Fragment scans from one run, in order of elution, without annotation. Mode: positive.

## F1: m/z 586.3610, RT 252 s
* 87.047 | 135
* 89.061 | 178
* 113.062 | 145
* 124.072 | 94
* 133.086 | 999
* 137.060 | 166
* 152.072 | 99
* 155.072 | 112
* 177.112 | 440
* 180.091 | 106
* 180.108 | 104
* 195.116 | 104
* 221.136 | 160
* 229.152 | 219
* 239.154 | 132
* 261.130 | 216
* 283.175 | 188
* 287.143 | 119
* 288.204 | 117
* 299.170 | 94
* 303.173 | 152
* 305.161 | 100
* 307.215 | 94
* 327.199 | 318
* 341.150 | 138
* 344.122 | 126
* 349.181 | 127
* 372.196 | 90
* 393.209 | 100
* 441.281 | 88
* 459.286 | 143
* 464.178 | 171
* 465.181 | 105
* 481.246 | 101
* 482.266 | 97
* 547.330 | 158

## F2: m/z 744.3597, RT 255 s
* 124.075 | 41
* 180.101 | 999
* 181.104 | 140
* 301.153 | 163
* 302.158 | 31
* 303.169 | 907
* 304.172 | 166
* 305.116 | 21
* 317.112 | 156
* 318.115 | 25
* 442.203 | 63
* 443.194 | 21

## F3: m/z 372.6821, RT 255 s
* 97.049 | 30
* 108.078 | 27
* 124.076 | 118
* 130.072 | 33
* 138.050 | 33
* 138.092 | 187
* 139.096 | 30
* 140.140 | 28
* 153.045 | 34
* 162.093 | 31
* 166.092 | 40
* 180.101 | 999
* 181.096 | 37
* 183.113 | 27
* 185.085 | 29
* 199.145 | 29
* 210.074 | 30
* 216.068 | 38
* 216.115 | 53
* 217.159 | 37
* 234.113 | 46
* 239.069 | 37
* 258.146 | 29
* 279.139 | 28
* 282.092 | 26
* 282.145 | 26
* 299.098 | 363
* 300.102 | 90
* 301.157 | 69
* 303.090 | 38
* 303.165 | 53
* 317.110 | 584
* 318.113 | 43
* 320.143 | 28
* 336.150 | 35
* 353.047 | 58

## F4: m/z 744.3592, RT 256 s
* 124.078 | 32
* 180.101 | 948
* 181.105 | 109
* 301.152 | 69
* 303.168 | 999
* 304.171 | 175
* 305.175 | 22
* 317.112 | 154
* 318.113 | 31
* 442.194 | 73
* 443.197 | 30

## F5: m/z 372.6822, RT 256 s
* 124.077 | 47
* 127.074 | 28
* 138.091 | 157
* 140.142 | 21
* 167.079 | 22
* 180.101 | 999
* 181.106 | 98
* 213.055 | 22
* 227.112 | 20
* 232.092 | 34
* 287.090 | 22
* 299.101 | 291
* 300.099 | 37
* 303.093 | 21
* 303.169 | 52
* 304.173 | 30
* 317.112 | 600
* 318.114 | 115

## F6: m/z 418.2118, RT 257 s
* 120.081 | 56
* 132.080 | 22
* 166.092 | 21
* 180.104 | 28
* 234.117 | 47
* 235.119 | 106
* 242.135 | 21
* 249.135 | 80
* 250.141 | 29
* 275.082 | 22
* 279.111 | 27
* 293.133 | 24
* 294.134 | 999
* 295.136 | 231
* 418.208 | 36

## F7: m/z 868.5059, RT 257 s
* 89.037 | 68
* 112.050 | 69
* 129.110 | 104
* 130.070 | 75
* 131.070 | 60
* 167.117 | 71
* 173.056 | 63
* 177.115 | 87
* 187.107 | 97
* 215.140 | 65
* 221.135 | 59
* 229.097 | 60
* 231.101 | 61
* 235.102 | 66
* 276.103 | 63
* 285.169 | 58
* 303.163 | 92
* 371.149 | 62
* 382.257 | 64
* 386.173 | 88
* 393.214 | 64
* 401.264 | 61
* 418.214 | 120
* 441.278 | 74
* 514.245 | 63
* 549.140 | 61
* 609.210 | 63
* 613.225 | 65
* 641.389 | 75
* 715.232 | 61
* 767.016 | 108
* 818.314 | 84
* 834.298 | 63
* 849.438 | 62
* 865.373 | 82
* 868.501 | 999

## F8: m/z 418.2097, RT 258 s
* 107.077 | 22
* 120.081 | 52
* 121.085 | 21
* 130.064 | 20
* 132.081 | 21
* 220.096 | 20
* 234.114 | 22
* 235.123 | 104
* 249.140 | 77
* 250.145 | 32
* 279.114 | 27
* 293.129 | 22
* 294.135 | 999
* 295.138 | 218
* 296.142 | 24

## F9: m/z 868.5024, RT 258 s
* 89.060 | 28
* 138.056 | 25
* 155.075 | 29
* 177.110 | 41
* 180.100 | 31
* 203.103 | 33
* 204.083 | 27
* 215.146 | 34
* 221.135 | 30
* 228.168 | 26
* 229.155 | 24
* 243.118 | 27
* 279.135 | 34
* 283.127 | 25
* 294.146 | 31
* 303.171 | 51
* 332.171 | 27
* 359.065 | 25
* 359.159 | 28
* 412.204 | 27
* 432.258 | 35
* 437.234 | 34
* 466.154 | 27
* 466.222 | 29
* 491.320 | 26
* 494.131 | 27
* 569.332 | 29
* 613.220 | 40
* 614.226 | 60
* 641.397 | 38
* 664.399 | 26
* 701.365 | 25
* 736.859 | 29
* 745.282 | 25
* 860.587 | 31
* 868.507 | 999

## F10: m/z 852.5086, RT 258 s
* 89.062 | 80
* 131.026 | 34
* 131.071 | 46
* 133.084 | 105
* 137.060 | 47
* 155.069 | 34
* 177.109 | 86
* 179.096 | 43
* 207.068 | 46
* 211.146 | 40
* 245.123 | 39
* 258.126 | 35
* 274.090 | 35
* 283.168 | 69
* 284.177 | 38
* 290.165 | 39
* 294.146 | 38
* 300.141 | 32
* 303.168 | 42
* 311.125 | 43
* 344.108 | 40
* 354.222 | 39
* 365.067 | 32
* 391.149 | 34
* 409.095 | 40
* 413.136 | 35
* 424.145 | 38
* 442.243 | 35
* 471.281 | 38
* 472.273 | 71
* 476.195 | 36
* 486.167 | 36
* 535.130 | 37
* 546.174 | 45
* 551.320 | 36
* 852.505 | 999

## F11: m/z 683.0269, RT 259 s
* 86.098 | 139
* 120.082 | 103
* 133.085 | 62
* 180.093 | 52
* 185.164 | 999
* 186.168 | 147
* 191.109 | 44
* 195.128 | 55
* 213.160 | 460
* 214.161 | 93
* 229.152 | 69
* 242.152 | 126
* 268.163 | 95
* 270.181 | 363
* 303.172 | 86
* 306.139 | 47
* 310.124 | 44
* 312.213 | 49
* 313.225 | 63
* 317.116 | 47
* 320.165 | 57
* 341.213 | 115
* 359.175 | 42
* 393.061 | 42
* 405.242 | 46
* 408.171 | 41
* 415.176 | 66
* 415.235 | 87
* 418.208 | 77
* 433.235 | 97
* 442.192 | 51
* 462.230 | 54
* 512.302 | 50
* 523.289 | 59
* 605.232 | 41
* 680.282 | 56

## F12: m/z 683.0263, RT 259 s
* 86.093 | 37
* 89.060 | 38
* 109.064 | 39
* 120.081 | 58
* 129.102 | 58
* 133.086 | 116
* 163.088 | 42
* 171.110 | 78
* 179.105 | 61
* 180.097 | 66
* 185.163 | 999
* 186.166 | 299
* 197.077 | 37
* 208.073 | 39
* 213.159 | 492
* 214.164 | 89
* 238.120 | 52
* 239.171 | 48
* 242.147 | 67
* 268.125 | 39
* 268.163 | 66
* 270.183 | 164
* 303.171 | 136
* 313.230 | 45
* 317.108 | 75
* 340.266 | 41
* 341.215 | 112
* 361.213 | 52
* 374.233 | 37
* 395.196 | 46
* 433.245 | 88
* 488.312 | 37
* 541.702 | 43
* 602.219 | 46
* 681.193 | 38
* 681.439 | 70

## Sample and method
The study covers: Homo sapiens, Bacteria
Instrument: Orbitrap Fusion
Preparation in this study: Fecal samples; TMT MS3 quantitative proteomics on Orbitrap Fusion; metabolomics by LC-MS/MS on Bruker Maxis qTOF.
Study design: Fecal samples from patients with ulcerative colitis of varying endoscopic severity were profiled by metabolomics and TMT metaproteomics. The design compares severity groups (UC 1 to 5) based on clinical endoscopic scores.
Project: UC Severity Multiomics MSV000082094
Tags: Ulcerative Colitis, Metaproteomics, Quantitative Proteomics
Repository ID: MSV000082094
